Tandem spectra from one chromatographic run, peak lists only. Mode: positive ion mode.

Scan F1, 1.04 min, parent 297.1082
MAIN PEAKS at m/z 91.0552,136.0777,149.0451,153.0433,166.0734,167.0561,167.0741.
OTHER PEAKS at m/z 109.0531,119.0482,123.0464,135.0318,138.0784,147.0409,151.0515.

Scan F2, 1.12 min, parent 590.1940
MAIN PEAKS at m/z 113.0251,126.0754,128.0442,172.0698,173.0762,348.1045.
OTHER PEAKS at m/z 137.0715,141.0146,159.0283,169.0648,214.1265,237.0787,261.1333,349.1024.

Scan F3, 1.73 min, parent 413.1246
MAIN PEAKS at m/z 97.0305,130.0511,136.0612,162.0173.
OTHER PEAKS at m/z 110.0700,128.9592,129.0933,137.0483,159.0931,178.0917,182.0659,211.0985,252.1032,306.0547.

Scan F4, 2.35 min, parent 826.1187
MAIN PEAKS at m/z 188.0695,204.0886,205.0936,274.0936,622.0284,623.0212.
OTHER PEAKS at m/z 138.0525,145.0453,168.0651,186.0788,188.0390,189.0825,206.1019,246.1560.

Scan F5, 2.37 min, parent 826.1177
MAIN PEAKS at m/z 188.0717,204.0865,205.0962,622.0297.
OTHER PEAKS at m/z 97.0303,138.0582,146.0603,162.0541,168.0629,186.0725,189.0719,206.0983,274.0956,623.0281.

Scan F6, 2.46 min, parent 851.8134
MAIN PEAKS at m/z 186.0767,204.0848,205.0881,229.1543,274.0906,292.1017,366.1393.
OTHER PEAKS at m/z 163.0608,167.0333,168.0629,197.0465,215.0488,293.1058,367.1519.

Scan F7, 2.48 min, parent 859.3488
MAIN PEAKS at m/z 145.0494,163.0605,168.0649,173.0904,204.0860,205.0922,274.0947,292.1093,325.1153,366.1411,528.1865,532.2613,704.3476,705.3470.

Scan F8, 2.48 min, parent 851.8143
MAIN PEAKS at m/z 168.0666,186.0770,204.0862,229.1534,231.1736,274.0909,275.0997,292.1045,293.1043,366.1426,367.1463,528.2007.
OTHER PEAKS at m/z 197.0406,256.0773.

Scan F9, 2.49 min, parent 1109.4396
MAIN PEAKS at m/z 204.0848,205.0869,274.0910,366.1367,397.1367,528.1855,529.1881.
OTHER PEAKS at m/z 126.0620,168.0620,330.1699,367.1392,569.2182,657.2502,1109.4344.

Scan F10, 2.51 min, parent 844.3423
MAIN PEAKS at m/z 145.0513,163.0596,168.0681,204.0866,205.0907,325.1129,366.1369,367.1389,704.3423,705.3442.
OTHER PEAKS at m/z 173.0919,186.0761,274.1368,501.2670.

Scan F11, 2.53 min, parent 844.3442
MAIN PEAKS at m/z 163.0600,173.0898,204.0869,205.0903,295.1009,366.1399,528.1917,532.2648,704.3439,705.3590.
OTHER PEAKS at m/z 168.0620,325.1107,367.1393,501.2598.

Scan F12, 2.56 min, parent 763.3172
MAIN PEAKS at m/z 163.0588,168.0658,173.0907,204.0859,274.1403,324.1400,366.1382,368.1268,532.2604,704.3469,705.3532.
OTHER PEAKS at m/z 295.1029,501.2662,706.3502.

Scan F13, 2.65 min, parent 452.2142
MAIN PEAKS at m/z 116.0692,136.0732,167.0794,212.1066,213.1212.
OTHER PEAKS at m/z 71.0051,102.0528,114.0531,129.0682,135.0767,203.0772,213.0672,240.1009,274.1228.

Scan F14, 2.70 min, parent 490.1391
MAIN PEAKS at m/z 133.0634,161.0594,162.0615,193.0845.
OTHER PEAKS at m/z 105.0705,130.0694,136.0733,184.0638,194.0940,213.1080,213.1239,230.1367,234.1152,243.1353.

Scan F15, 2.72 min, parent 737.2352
MAIN PEAKS at m/z 106.0662,174.0574,175.0874,191.0853,208.0593,279.1119,307.1111,324.1400,325.1379,368.1237.
OTHER PEAKS at m/z 160.0427,162.0565,209.0882,308.1137.

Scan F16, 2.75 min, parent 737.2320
MAIN PEAKS at m/z 162.0587,175.0896,191.0809,204.0823,208.0607,213.0899,307.1133,324.1369,325.1421,368.1330,370.1106.
OTHER PEAKS at m/z 192.0686,193.1024,307.0764.

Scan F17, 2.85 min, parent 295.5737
MAIN PEAKS at m/z 106.0636,110.0709,114.0343,150.0780,151.0807,160.0407,201.0649,237.1225.
OTHER PEAKS at m/z 122.0260,151.0428,213.0652,219.1284,241.0300,252.1720.

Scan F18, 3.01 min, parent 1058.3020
MAIN PEAKS at m/z 100.0782,144.0794,144.1011,204.0913,366.1430.
OTHER PEAKS at m/z 118.0873,145.1030,162.1107,192.0583,274.0873,369.1133,407.1725,516.2197,622.0254.

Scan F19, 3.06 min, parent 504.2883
MAIN PEAKS at m/z 116.0710,194.1173,212.1266,213.1288,227.1082,230.1392,248.1495,277.1913,307.2001,325.2144.
OTHER PEAKS at m/z 124.0817,162.0584,196.1308,261.1306.

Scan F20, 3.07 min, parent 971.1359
MAIN PEAKS at m/z 106.0642,160.0423,174.0550,192.0470,350.1161,351.1184,622.0269,623.0308.
OTHER PEAKS at m/z 175.0567,191.0837,193.0532,211.0730,333.0912,352.1143.

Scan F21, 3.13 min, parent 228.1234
MAIN PEAKS at m/z 115.0544,183.0925,184.0923.
OTHER PEAKS at m/z 86.0616,128.0506,130.0639,140.0477,142.0670,154.0647,156.0849,167.0663,168.0618,182.0850,185.0682.

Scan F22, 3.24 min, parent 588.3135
MAIN PEAKS at m/z 110.0729,166.0624,195.1134,213.1254,251.1513,268.0834,279.1479,310.1776,311.1829,376.1954.
OTHER PEAKS at m/z 116.0699,124.0381,174.0591,214.1299.

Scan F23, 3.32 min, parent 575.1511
MAIN PEAKS at m/z 162.0552,188.0335,189.0316,190.0470,208.0593,213.1228,245.0754.
OTHER PEAKS at m/z 130.0655,151.0690,177.0569,184.0723,206.0454,208.1062,217.0811.

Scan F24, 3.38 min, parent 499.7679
MAIN PEAKS at m/z 147.0425,147.0789,175.1188,177.0562,185.0893,213.0850,213.1224,214.0896,244.1377,272.1159,385.2147,402.2399,496.2966,497.3024.

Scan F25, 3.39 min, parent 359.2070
MAIN PEAKS at m/z 100.0770,116.0725,120.0816,175.1208,183.1125,191.1159,200.1376,202.1211,230.1193,247.1408,255.1436,263.1364.
OTHER PEAKS at m/z 86.0979,213.1171.

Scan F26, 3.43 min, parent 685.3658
MAIN PEAKS at m/z 116.0724,138.0668,190.0541,195.1105,213.1223,214.1284,229.1592,268.0847,279.1434,310.1737,376.1981,407.2295,408.2328,685.3665.

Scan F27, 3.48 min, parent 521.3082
MAIN PEAKS at m/z 157.0998,157.1338,169.1319,177.0520,185.0894,185.1281,197.1260,213.1204,266.1481,272.1612,284.1651,360.1969,473.2838,519.2493.

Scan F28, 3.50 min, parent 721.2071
MAIN PEAKS at m/z 109.0309,147.0447,162.0554,163.0573,172.0364,190.0491,208.0602,209.0615,213.1221,268.0802,316.0823,334.0920,351.1101,382.1443.

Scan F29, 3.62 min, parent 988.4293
MAIN PEAKS at m/z 160.0437,263.1389,350.1150,377.1901,470.2292,506.2531,524.2567,555.2819,585.2946,586.2966,621.3125,622.3168,639.3224,640.3246.

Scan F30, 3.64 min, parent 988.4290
MAIN PEAKS at m/z 160.0430,263.1390,264.1428,350.1237,359.1808,488.2450,506.2565,555.2834,585.2968,586.3017,621.3104,622.3137,639.3249,640.3204.

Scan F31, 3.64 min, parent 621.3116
MAIN PEAKS at m/z 177.0545,207.0670,220.1176,263.1381,265.1519,293.1496,295.1638,323.1591,333.2019,393.9654,455.9854,477.9904,540.0041,558.0175.

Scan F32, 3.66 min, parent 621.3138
MAIN PEAKS at m/z 116.0721,177.0527,263.1389,295.1624,313.1764,323.1560,393.9722,413.9749,415.9715,455.9893,475.9894,477.9892,540.0037,558.0143.

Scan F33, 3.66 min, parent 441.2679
MAIN PEAKS at m/z 104.1073,147.0431,184.0738,204.1025,206.1160.
OTHER PEAKS at m/z 86.0942,116.0732,124.9998,148.0497,177.0546,185.1588,205.1016,292.2018,357.1831.

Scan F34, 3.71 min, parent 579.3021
MAIN PEAKS at m/z 116.0672,120.0809,162.0555,176.0911,263.1400,289.1771,317.1746.
OTHER PEAKS at m/z 130.0857,159.0831,177.0535,177.0941,190.0533,203.1015,208.0599.

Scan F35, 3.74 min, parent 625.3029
MAIN PEAKS at m/z 120.0797,187.1047,477.9885,540.0068,622.0283,623.0303.
OTHER PEAKS at m/z 116.0699,222.0951,274.1190,393.9727,413.9683,455.9868,558.0162,621.9340.

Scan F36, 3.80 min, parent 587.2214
MAIN PEAKS at m/z 145.0306,147.0450,177.0557,178.0567.
OTHER PEAKS at m/z 116.0675,148.0514,151.0487,162.0538,184.0670,207.0731,213.1259,229.1581,235.1443,441.1953.

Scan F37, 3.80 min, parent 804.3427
MAIN PEAKS at m/z 174.0548,177.0575,190.0517,207.0651,208.0624,291.1369,331.0826,440.2344,667.2925,768.3141,786.3184,787.3329,804.3411.
OTHER PEAKS at m/z 468.2457.

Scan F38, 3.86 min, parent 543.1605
MAIN PEAKS at m/z 146.0601,162.0548,174.0553,192.0652.
OTHER PEAKS at m/z 109.0299,147.0449,147.0626,175.0602,177.0538,190.0499,207.0680,208.0632,213.1213,300.0826.

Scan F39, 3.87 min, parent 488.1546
MAIN PEAKS at m/z 146.0593,147.0649,174.0541,177.0527,192.0666,197.0804.
OTHER PEAKS at m/z 119.0470,120.0788,145.0276,162.0541,183.1480,198.0800,211.1369,217.1328.

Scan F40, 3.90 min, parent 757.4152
MAIN PEAKS at m/z 177.0532,181.0476,207.0627,261.1537,263.1440,279.1700,343.1866,379.2082,380.2178.
OTHER PEAKS at m/z 146.0576,163.0561,234.1177,246.0709,268.0867.

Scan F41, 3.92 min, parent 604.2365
MAIN PEAKS at m/z 116.0688,120.0826,145.0307,177.0551,213.1184,215.1329,263.1416.
OTHER PEAKS at m/z 162.0529,178.0552,187.1049,200.0791,265.1487,295.1662,313.1765.

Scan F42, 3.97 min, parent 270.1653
MAIN PEAKS at m/z 112.1136,119.0495,147.0433,148.0523,150.0658,155.1188,163.0721,191.0711.
OTHER PEAKS at m/z 91.0539,103.0533,135.0442,151.0628,159.0781,204.1013.

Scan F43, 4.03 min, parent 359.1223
MAIN PEAKS at m/z 106.0674,114.0366,128.0485,137.0585,146.0619,160.0428,161.0456,173.0706,174.0629,175.0853,189.0710,201.0676,222.0901,261.1149.

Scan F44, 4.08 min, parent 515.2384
MAIN PEAKS at m/z 145.0283,177.0556,271.0600.
OTHER PEAKS at m/z 116.0667,147.0462,149.0568,162.0522,178.0561,187.1436,204.1031,205.0900,207.0609,304.1547,321.1809.

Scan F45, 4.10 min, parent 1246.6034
MAIN PEAKS at m/z 633.3464,651.3625,652.3600.
OTHER PEAKS at m/z 177.0573,207.0627,208.0613,334.0797,489.3135,567.3220,597.3361,598.3203,634.3461,651.2763,653.3737.

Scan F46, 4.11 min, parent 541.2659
MAIN PEAKS at m/z 116.0740,120.0438,144.1032,146.0578,166.0491,167.0599,177.0515,231.1242,233.1275,251.1389,252.1399,252.1720,279.1318,541.2661.

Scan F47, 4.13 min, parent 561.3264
MAIN PEAKS at m/z 192.1016,193.1045,229.1523,305.1844,333.1786.
OTHER PEAKS at m/z 116.0707,120.0871,146.0991,177.0523,267.1738,271.1706,306.1882,334.1797,446.2501.

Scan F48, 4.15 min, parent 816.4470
MAIN PEAKS at m/z 177.0555,190.0482,197.1235,207.0657,229.1553,230.1583,296.1995,331.0846,392.1780,425.2730,426.2805,489.2346,588.3049,816.4492.

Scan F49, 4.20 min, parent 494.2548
MAIN PEAKS at m/z 104.1074,120.0817,126.0232,184.0743.
OTHER PEAKS at m/z 116.0687,124.9968,129.0711,143.0864,161.1339,166.0629,173.1321,177.0536,184.0348,185.0926.

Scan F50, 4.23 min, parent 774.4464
MAIN PEAKS at m/z 462.2675,480.2754,481.2795,498.2882.
OTHER PEAKS at m/z 126.0190,203.1255,207.0733,337.2485,463.2714,464.2816,482.2816,499.2960,516.3057,517.3192.

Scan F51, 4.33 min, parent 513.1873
MAIN PEAKS at m/z 126.0230,145.0289,177.0540,337.2542,462.2664.
OTHER PEAKS at m/z 173.1312,178.0569,199.1477,208.0620,213.1639,227.1442,227.1827,319.2442,335.2372.

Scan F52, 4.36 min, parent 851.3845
MAIN PEAKS at m/z 147.0429,177.0544,178.0602,235.1464,261.1180,265.1536,411.1911,412.1957,441.2003,442.2030.
OTHER PEAKS at m/z 236.1458,248.1245,266.1516,291.1367.

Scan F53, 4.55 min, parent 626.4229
MAIN PEAKS at m/z 216.1348,541.0134,623.0340,624.0321,626.4202.
OTHER PEAKS at m/z 106.0627,181.0487,207.0656,227.1753,411.2949,462.2742,478.9849,540.0043,608.4045.

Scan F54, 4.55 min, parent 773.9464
MAIN PEAKS at m/z 337.2441,462.1915,462.2651,463.2679,464.2722,480.2805,481.2859,498.2834,499.2938,516.3038,517.2932.
OTHER PEAKS at m/z 338.2501,481.2477,482.2951.

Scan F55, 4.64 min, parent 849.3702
MAIN PEAKS at m/z 145.0284,147.0428,177.0547,178.0583,323.0922,411.1905,439.1898,440.1906,585.2215,586.2297,587.2341,615.2302,616.2348.
OTHER PEAKS at m/z 557.2277.

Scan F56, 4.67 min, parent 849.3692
MAIN PEAKS at m/z 147.0454,169.0966,177.0534,207.0676,282.1753,323.0928,326.2287,411.2061,413.2797,414.2874,439.1842,440.1897,585.2220,720.3690.

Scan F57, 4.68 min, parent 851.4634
MAIN PEAKS at m/z 169.0973,177.0528,245.1875,282.1818,411.1998,413.2762,414.2806,439.1858,440.1887,692.3810,720.3644,851.4598.
OTHER PEAKS at m/z 585.2197,607.2950.

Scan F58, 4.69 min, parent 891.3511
MAIN PEAKS at m/z 177.0543,178.0605,181.0512,233.0788,291.1342,292.1320,381.1330,382.1384,387.1433,413.1244,415.1285,439.1828,579.1846,609.2023.

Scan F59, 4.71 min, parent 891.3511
MAIN PEAKS at m/z 145.0257,177.0539,207.0647,213.1214,291.1317,381.1306,382.1405,387.1477,415.1344,433.1621,439.1881,565.2023,579.1889,609.1888.

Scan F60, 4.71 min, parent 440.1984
MAIN PEAKS at m/z 145.0300,177.0549,178.0591,319.1923.
OTHER PEAKS at m/z 117.0319,130.0530,135.1171,146.0300,165.0866,183.1165,186.0196,248.1196,265.1577,292.2012.

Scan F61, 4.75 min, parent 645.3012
MAIN PEAKS at m/z 147.0445,177.0538,181.0504,191.0686,234.1098,275.1741,322.2130,395.2912,413.3012,468.2439,469.2512,480.2471,498.2586,499.2571.

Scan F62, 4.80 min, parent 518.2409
MAIN PEAKS at m/z 85.0277,123.0429,149.0540,177.0541,249.1785,277.1787,278.1797,438.2827,439.2870.
OTHER PEAKS at m/z 124.0497,144.1013,163.0755,177.0902,379.2148.

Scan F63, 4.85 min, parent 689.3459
MAIN PEAKS at m/z 126.0227,146.0610,174.0548,177.0559,184.0756,192.0643,193.0675,462.2615,480.2761.
OTHER PEAKS at m/z 116.0732,165.0925,208.0591,337.2506,687.3375.

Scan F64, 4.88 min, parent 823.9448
MAIN PEAKS at m/z 199.1039,219.1356,265.1024,298.1742,341.2170,417.1762,417.2382,418.2362,469.3199.
OTHER PEAKS at m/z 177.0485,228.1319,308.2189,791.7418,821.2960.

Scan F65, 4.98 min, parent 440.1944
MAIN PEAKS at m/z 145.0287,177.0553,178.0579,325.1083.
OTHER PEAKS at m/z 117.0333,146.0361,149.0593,201.0494,265.1548,293.0814,307.0953,308.0663,351.0844,422.1625.

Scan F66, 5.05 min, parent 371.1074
MAIN PEAKS at m/z 159.0279,182.0566,194.0610,228.0468,229.0512.
OTHER PEAKS at m/z 109.1019,150.0640,151.0158,162.0534,166.0676,175.0393,207.0658,230.0478,335.1115.

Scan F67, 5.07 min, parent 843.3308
MAIN PEAKS at m/z 177.0538,213.0584,353.0994,367.1180.
OTHER PEAKS at m/z 116.0725,187.1415,262.0856,263.1249,303.1316,309.0757,335.1002,368.1181,378.2654,440.1771.

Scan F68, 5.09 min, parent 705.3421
MAIN PEAKS at m/z 126.0220,162.0573,208.0606,227.1436,319.2408,337.2527,338.2530,462.2657,463.2716,530.2556.
OTHER PEAKS at m/z 120.0799,190.0484,213.1614,215.1380.

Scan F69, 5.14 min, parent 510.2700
MAIN PEAKS at m/z 116.0717,120.0795,151.0751,152.0808,153.0659,191.1068,220.1467,221.1284,415.2228.
OTHER PEAKS at m/z 175.0756,177.0512,177.0910,205.1244,333.2014.

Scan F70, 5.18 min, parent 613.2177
MAIN PEAKS at m/z 145.0297,177.0556,246.1116,420.1417,437.1681.
OTHER PEAKS at m/z 165.0928,177.0180,178.0612,359.2013,387.1909,417.3212,421.1450,438.1766,439.2494.

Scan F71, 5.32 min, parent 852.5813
MAIN PEAKS at m/z 361.2841,362.2870,379.2942,380.2982.
OTHER PEAKS at m/z 229.1546,246.1434,273.1853,290.2080,344.2567,359.2332,360.2319,365.3153,381.3030,496.2751.

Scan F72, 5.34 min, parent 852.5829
MAIN PEAKS at m/z 361.2841,362.2885,379.2967,380.2997.
OTHER PEAKS at m/z 229.1536,245.1921,246.1526,290.2097,344.2591,359.2355,363.2937,365.3137,381.3039,383.3267.

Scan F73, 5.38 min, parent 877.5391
MAIN PEAKS at m/z 177.0539,361.2814,379.2955,380.2948.
OTHER PEAKS at m/z 107.0500,173.0922,201.1185,215.1288,216.0948,246.1442,328.1269,380.2548,381.3026,384.2291.

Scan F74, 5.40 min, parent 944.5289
MAIN PEAKS at m/z 141.0170,159.0296,163.0609,177.1701,203.1795,217.1945,305.0848,423.3606,424.3700,441.3727,442.3752,599.3958.
OTHER PEAKS at m/z 221.1886,233.1882.

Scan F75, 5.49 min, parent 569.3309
MAIN PEAKS at m/z 200.1074,201.1079,313.1905,341.1858.
OTHER PEAKS at m/z 87.0507,110.0731,185.1375,191.1810,227.1074,294.2607,309.2845,312.1223,352.1539,445.3469.

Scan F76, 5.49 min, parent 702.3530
MAIN PEAKS at m/z 126.0193,165.0907,166.0977,278.1437,374.2337.
OTHER PEAKS at m/z 110.1041,116.0728,179.1113,214.1434,249.2284,292.1519,376.2415,508.3125,509.3194.

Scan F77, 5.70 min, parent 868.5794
MAIN PEAKS at m/z 363.3017,364.3002,381.3082,382.3097,511.2671.
OTHER PEAKS at m/z 173.1186,180.1141,215.1392,263.1373,271.1651,302.2094,313.2021,346.2777,365.3266.

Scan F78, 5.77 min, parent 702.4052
MAIN PEAKS at m/z 229.1561,333.1813,334.1859,474.2640.
OTHER PEAKS at m/z 227.1808,287.1744,299.1343,315.1709,335.1876,343.1660,361.1723,446.2789,475.2587,587.3342.

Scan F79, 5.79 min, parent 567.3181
MAIN PEAKS at m/z 151.0765,198.0910,199.0957,226.0862,227.0864.
OTHER PEAKS at m/z 116.0701,152.0796,175.0760,191.1049,229.1594,283.1794,311.1758,339.1677,340.1705.

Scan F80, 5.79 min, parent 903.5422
MAIN PEAKS at m/z 589.2996,590.3003,591.3065.
OTHER PEAKS at m/z 183.1499,211.1403,246.1743,294.1857,312.1858,340.1733,342.1768,399.3276,401.2926,453.2579,589.2318.

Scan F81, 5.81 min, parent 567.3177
MAIN PEAKS at m/z 198.0911,199.0934,226.0849,227.0889,339.1670.
OTHER PEAKS at m/z 151.0748,175.0797,175.1438,177.0568,191.1080,229.1578,279.2337,283.1830,311.1750.

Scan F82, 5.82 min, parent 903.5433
MAIN PEAKS at m/z 177.0540,183.1477,217.1376,417.3384,425.2731,589.2997,590.3024.
OTHER PEAKS at m/z 211.1438,246.1813,312.2018,313.1863,359.2597,426.2800,591.2957.

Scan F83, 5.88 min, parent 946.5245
MAIN PEAKS at m/z 229.1573,263.1389,287.1736,315.1736,412.2210,462.2418,463.2465,525.3095,541.3391,569.3346,577.3055,603.3258,716.4021,831.4709.

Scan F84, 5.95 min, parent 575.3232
MAIN PEAKS at m/z 158.0979,172.1176,206.0963,271.1818,272.1847,299.1735,319.1812,399.2505.
OTHER PEAKS at m/z 124.1152,137.0627,165.0906,229.1547,347.1747,413.2661.

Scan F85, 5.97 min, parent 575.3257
MAIN PEAKS at m/z 158.0962,172.1157,271.1797,272.1833,299.1736,319.1823,320.1859,399.2506.
OTHER PEAKS at m/z 124.1149,147.0434,171.1133,206.0970,229.1549,347.1758.

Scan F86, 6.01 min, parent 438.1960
MAIN PEAKS at m/z 95.0858,107.0830,135.1101,147.0463,159.1208,173.1311,177.0466,213.1191,223.1571,237.1281,254.2174,303.1195,421.3190,438.2001.

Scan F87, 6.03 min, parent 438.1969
MAIN PEAKS at m/z 105.0671,107.0368,114.1348,117.0372,119.0822,155.0801,177.0485,179.0711,181.0984,210.0643,303.1211,353.1371,422.3104,438.1942.

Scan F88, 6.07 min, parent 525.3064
MAIN PEAKS at m/z 184.0746,185.0773,269.1634,297.1620.
OTHER PEAKS at m/z 116.0711,126.0180,160.0459,199.1813,217.0336,229.1553,235.0955,270.1694,347.2143,525.3058.

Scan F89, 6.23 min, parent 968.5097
MAIN PEAKS at m/z 968.5098.
OTHER PEAKS at m/z 133.0573,150.0564,325.1236,400.2723,494.3586,515.2191,549.2636,553.3325,556.2612,561.2885,871.4525,924.5099,966.5022.

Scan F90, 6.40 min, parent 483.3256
MAIN PEAKS at m/z 104.1057,125.0004,184.0728,308.2943,309.2992.
OTHER PEAKS at m/z 86.0939,105.1075,116.0717,135.1115,181.0254,185.0751,299.2542,300.2645,464.3187.

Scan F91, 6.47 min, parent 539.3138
MAIN PEAKS at m/z 104.1070,483.2473.
OTHER PEAKS at m/z 86.0949,105.1068,123.0444,146.9805,304.1380,337.2670,347.2993,364.2819,367.3414,484.2507,502.3290,537.3448.

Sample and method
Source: Mus musculus
Mass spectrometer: maXis
Preparation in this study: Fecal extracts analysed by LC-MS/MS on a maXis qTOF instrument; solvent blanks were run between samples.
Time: week 2, t=0
Treatment: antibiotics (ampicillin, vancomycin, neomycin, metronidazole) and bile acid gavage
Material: feces
Method: maXis qTOF, LC-MS/MS
Project: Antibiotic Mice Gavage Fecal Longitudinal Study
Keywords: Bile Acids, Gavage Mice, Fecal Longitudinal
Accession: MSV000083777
